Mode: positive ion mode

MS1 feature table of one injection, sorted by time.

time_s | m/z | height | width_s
1071 | 458.739 | 3.3e1 | 4
1071 | 124.959 | 2.5e1 | 4
1071 | 268.895 | 1.4e1 | 3
1071 | 187.965 | 2.0e1 | 3
1071 | 225.898 | 1.3e1 | 5
1072 | 147.968 | 3.0e1 | 3
1072 | 108.963 | 1.4e1 | 7
1072 | 446.703 | 1.6e1 | 4
1073 | 413.748 | 2.3e1 | 3
1073 | 459.728 | 1.6e1 | 4
1073 | 546.697 | 1.4e1 | 3
1073 | 396.743 | 2.9e1 | 4
1073 | 394.790 | 8.9e0 | 5
1074 | 370.846 | 2.8e1 | 4
1074 | 443.745 | 1.2e1 | 4
1074 | 434.724 | 2.2e1 | 5
1074 | 359.822 | 1.1e1 | 6
1074 | 529.688 | 9.1e0 | 5
1075 | 140.963 | 3.2e1 | 5
1075 | 160.977 | 7.5e0 | 4
1076 | 301.891 | 2.5e1 | 4
1076 | 127.458 | 1.7e1 | 5
1076 | 463.692 | 8.1e0 | 3
1076 | 125.971 | 1.9e1 | 5
1076 | 151.948 | 1.3e1 | 6
1076 | 411.772 | 1.0e1 | 5
1076 | 185.998 | 1.0e1 | 4
1077 | 494.816 | 3.9e1 | 5
1077 | 176.974 | 1.5e1 | 4
1077 | 117.935 | 2.1e1 | 4
1077 | 148.475 | 1.2e1 | 3
1078 | 110.521 | 3.8e1 | 12
1078 | 494.825 | 3.1e1 | 7
1078 | 146.980 | 2.7e1 | 7
1078 | 130.011 | 1.1e1 | 7
1078 | 185.918 | 1.1e1 | 5
1078 | 158.009 | 2.4e1 | 9
1078 | 109.022 | 1.6e1 | 7
1078 | 129.958 | 1.5e1 | 12
1079 | 276.902 | 3.0e1 | 5
